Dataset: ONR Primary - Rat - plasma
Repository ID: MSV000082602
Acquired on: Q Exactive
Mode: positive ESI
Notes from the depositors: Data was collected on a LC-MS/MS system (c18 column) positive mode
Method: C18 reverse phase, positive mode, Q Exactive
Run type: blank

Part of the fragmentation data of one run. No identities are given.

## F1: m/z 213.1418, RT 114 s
| m/z | rel. int. |
|---|---|
| 213.1422 | 44 |
| 195.1313 | 5 |
| 172.9561 | 7 |
| 167.9505 | 6 |
| 149.9406 | 100 |
| 145.0426 | 20 |
| 131.9297 | 45 |
| 129.0477 | 8 |
| 117.8807 | 4 |
| 90.9033 | 8 |
| 88.0758 | 23 |

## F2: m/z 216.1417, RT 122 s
| m/z | rel. int. |
|---|---|
| 216.1416 | 100 |
| 176.1466 | 7 |
| 169.9487 | 5 |
| 151.9377 | 100 |
| 147.0387 | 8 |
| 133.9265 | 31 |
| 92.9003 | 6 |
| 92.0526 | 10 |
| 84.0201 | 4 |
| 72.0089 | 4 |
| 69.0451 | 5 |

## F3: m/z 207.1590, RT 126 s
| m/z | rel. int. |
|---|---|
| 200.1951 | 4 |
| 149.0596 | 12 |
| 143.9969 | 41 |
| 133.9745 | 6 |
| 125.9865 | 8 |
| 120.9804 | 5 |
| 115.9642 | 20 |
| 102.9703 | 19 |
| 84.9598 | 100 |
| 78.0611 | 4 |
| 57.0154 | 3 |

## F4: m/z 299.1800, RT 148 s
| m/z | rel. int. |
|---|---|
| 299.1829 | 100 |
| 282.2797 | 12 |
| 253.1768 | 5 |
| 235.8708 | 4 |
| 211.8334 | 4 |
| 100.0758 | 3 |
| 62.0333 | 2 |

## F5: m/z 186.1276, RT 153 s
| m/z | rel. int. |
|---|---|
| 186.1278 | 100 |
| 122.9644 | 12 |
| 121.9663 | 26 |
| 120.9644 | 2 |
| 105.0174 | 2 |
| 88.0216 | 12 |
| 62.9295 | 2 |

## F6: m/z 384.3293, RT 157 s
| m/z | rel. int. |
|---|---|
| 384.3298 | 100 |
| 290.0150 | 3 |
| 105.9477 | 2 |
| 92.0527 | 11 |

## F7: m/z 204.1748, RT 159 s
| m/z | rel. int. |
|---|---|
| 204.1748 | 17 |
| 154.9904 | 8 |
| 131.9743 | 51 |
| 113.9637 | 100 |
| 112.9668 | 2 |
| 90.9477 | 3 |
| 72.9374 | 8 |

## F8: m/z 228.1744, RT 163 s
| m/z | rel. int. |
|---|---|
| 228.1751 | 100 |
| 111.1436 | 4 |

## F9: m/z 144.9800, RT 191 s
| m/z | rel. int. |
|---|---|
| 144.9821 | 3 |
| 121.9661 | 100 |
| 103.9556 | 11 |
| 62.9294 | 21 |

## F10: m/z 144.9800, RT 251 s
| m/z | rel. int. |
|---|---|
| 144.9820 | 4 |
| 121.9661 | 100 |
| 103.9556 | 10 |
| 62.9294 | 18 |

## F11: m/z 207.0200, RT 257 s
| m/z | rel. int. |
|---|---|
| 184.0012 | 17 |
| 165.9901 | 3 |
| 156.9903 | 4 |
| 133.9744 | 36 |
| 116.9723 | 3 |
| 115.9640 | 100 |
| 93.9232 | 2 |

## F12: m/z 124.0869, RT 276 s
| m/z | rel. int. |
|---|---|
| 124.0868 | 100 |
| 55.0812 | 3 |
| 50.0596 | 2 |
